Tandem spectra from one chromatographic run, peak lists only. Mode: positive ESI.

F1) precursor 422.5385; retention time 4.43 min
149.011 (100), 131.000 (94), 376.513 (39), 317.492 (30), 298.487 (24), 167.020 (22), 297.476 (21)

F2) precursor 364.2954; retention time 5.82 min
291.279 (100), 364.298 (65), 318.293 (49), 292.286 (29), 320.308 (21), 95.061 (16)

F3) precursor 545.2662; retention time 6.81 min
184.073 (100), 505.233 (26), 503.185 (21), 104.106 (17), 483.248 (14), 521.198 (7), 506.234 (7), 367.194 (6), 484.251 (6), 504.187 (5), 526.326 (5), 146.982 (5), 185.076 (4)

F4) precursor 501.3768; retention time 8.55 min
501.378 (100), 337.204 (4)

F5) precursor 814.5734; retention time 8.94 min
184.073 (100), 755.499 (34), 814.572 (26), 146.981 (18), 756.500 (13), 631.506 (9), 185.076 (5)

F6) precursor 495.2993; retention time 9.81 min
495.300 (100), 363.199 (2)

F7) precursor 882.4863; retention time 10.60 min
305.980 (100), 184.073 (70), 882.494 (56), 306.980 (18), 303.985 (6), 880.575 (5), 880.483 (5), 185.075 (4), 577.518 (4), 627.539 (4), 307.982 (4), 289.985 (4)

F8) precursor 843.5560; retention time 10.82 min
843.553 (100), 782.558 (14), 184.074 (13), 841.583 (10), 841.918 (9), 146.980 (9), 700.544 (8), 783.569 (8), 699.534 (8), 723.492 (7), 533.330 (5), 840.582 (5), 577.523 (4), 287.190 (4), 591.360 (4), 783.506 (4), 765.508 (3), 649.414 (3), 707.440 (3), 781.519 (3)

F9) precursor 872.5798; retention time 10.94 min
872.578 (100), 533.330 (7), 649.413 (6), 87.044 (6), 184.074 (5), 591.375 (5), 417.245 (5), 157.122 (4), 708.459 (4), 316.206 (4), 475.293 (3), 707.466 (3), 200.120 (3), 765.499 (3), 870.101 (3), 766.504 (3), 850.076 (3), 823.539 (3), 287.187 (3), 283.998 (3), 203.128 (2), 99.080 (2), 824.539 (2), 171.103 (2)

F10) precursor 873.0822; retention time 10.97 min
873.079 (100), 475.288 (6), 533.329 (5), 200.125 (5), 184.074 (5), 157.124 (4), 417.247 (4), 341.193 (3), 765.487 (3), 707.454 (3), 849.585 (3), 870.605 (3), 649.408 (3), 190.899 (3), 301.163 (3), 591.364 (3), 577.522 (3), 87.042 (2), 850.075 (2)

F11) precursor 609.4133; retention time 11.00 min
609.411 (100), 505.339 (7), 389.248 (6)

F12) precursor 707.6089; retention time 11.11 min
707.607 (100), 705.589 (19), 203.054 (13), 705.790 (5)

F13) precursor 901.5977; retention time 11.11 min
901.596 (100), 591.368 (5), 200.120 (5), 87.044 (5), 765.496 (4), 203.127 (4), 184.072 (4), 359.207 (3), 707.455 (3), 533.319 (3), 899.627 (3), 475.284 (3), 417.243 (3), 708.458 (3), 823.548 (3), 649.408 (3), 531.309 (2), 899.116 (2), 824.553 (2), 476.301 (2), 881.579 (2), 287.186 (2)

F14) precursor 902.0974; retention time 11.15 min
902.099 (100), 475.286 (8), 533.333 (4), 157.119 (4), 591.369 (4), 765.488 (4), 899.633 (3), 200.117 (3), 881.585 (3), 203.128 (2), 650.422 (2), 417.246 (2)

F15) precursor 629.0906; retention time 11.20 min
629.094 (100), 585.527 (6), 389.255 (4), 322.199 (4), 409.268 (4)

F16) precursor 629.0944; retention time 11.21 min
629.096 (100), 389.249 (4), 563.376 (4), 621.416 (3), 447.297 (3)

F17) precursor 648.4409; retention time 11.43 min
648.441 (100), 337.104 (19), 264.268 (16), 438.788 (6), 447.284 (5), 282.281 (4), 645.546 (4), 438.280 (3), 313.201 (3), 632.638 (3)

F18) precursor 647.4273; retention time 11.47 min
647.421 (100), 264.270 (22), 337.100 (10), 645.540 (9), 282.279 (9), 389.243 (8), 632.093 (8), 447.295 (8), 409.770 (8), 632.444 (7), 481.301 (6), 539.353 (6), 409.266 (6), 157.125 (5), 252.266 (5), 505.343 (5), 380.245 (4), 417.244 (4)

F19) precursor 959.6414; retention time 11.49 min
959.641 (100), 707.454 (6), 533.329 (5), 957.663 (5), 591.376 (5), 649.416 (5), 823.531 (5), 475.283 (5), 200.120 (4), 117.090 (3), 957.147 (3), 157.107 (3), 765.480 (3), 787.516 (3), 229.138 (3), 939.632 (2)

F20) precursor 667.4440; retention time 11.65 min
667.447 (100), 664.502 (19), 651.431 (8), 652.087 (6), 452.282 (4), 533.331 (4), 652.438 (4), 665.511 (4)

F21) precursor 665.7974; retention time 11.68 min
652.102 (100), 651.437 (96), 452.287 (85), 394.243 (73), 663.508 (54), 417.232 (47), 475.280 (46), 649.413 (45), 481.312 (44), 652.435 (43), 423.267 (41), 409.267 (38), 233.175 (38), 589.372 (37), 650.413 (36), 311.291 (36)

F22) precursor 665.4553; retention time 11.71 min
533.325 (100), 651.766 (91), 651.427 (87), 417.244 (82), 447.289 (75), 409.272 (71), 505.333 (58), 647.433 (56), 649.421 (55), 311.292 (53), 136.057 (51)

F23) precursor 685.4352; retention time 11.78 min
685.436 (100), 683.428 (1)

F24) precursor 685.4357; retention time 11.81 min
685.434 (100), 609.392 (1)

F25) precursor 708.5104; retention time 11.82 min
607.390 (100), 663.452 (91), 551.328 (77), 495.266 (67), 664.457 (45), 608.393 (45), 552.331 (35), 496.266 (16), 665.460 (10), 708.507 (10), 439.204 (9), 609.396 (8), 553.337 (5), 551.243 (4)

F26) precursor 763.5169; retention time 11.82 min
184.072 (100), 101.070 (39), 760.582 (11), 623.501 (7), 761.589 (7), 185.074 (6)

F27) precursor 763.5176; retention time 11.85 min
184.072 (100), 101.070 (12), 760.587 (11), 623.503 (7), 185.075 (7), 761.588 (6)

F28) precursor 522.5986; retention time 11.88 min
522.597 (100), 520.584 (11), 176.063 (5), 381.333 (4)

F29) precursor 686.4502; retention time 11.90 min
686.450 (100), 671.449 (5), 475.286 (5), 649.416 (4), 394.243 (4), 683.434 (3), 423.271 (3), 671.124 (3), 417.245 (3), 670.790 (3), 533.331 (3)

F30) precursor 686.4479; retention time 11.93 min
686.452 (100), 671.117 (7), 670.784 (5), 417.242 (4), 423.259 (3), 671.450 (3), 533.325 (3), 475.286 (3), 394.243 (3), 452.276 (3), 683.448 (3), 481.812 (3), 510.331 (3), 365.209 (2), 481.296 (2)

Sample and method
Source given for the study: food metagenome
Mass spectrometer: maXis
Method: C18 RP-UHPLC, maXis Impact QTOF, positive mode
Material: self caught fish
Extract: ethanol
Treatment: cooked
Data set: Qiime2 Metabolomics Plugin - Tutorial - Categorical Data
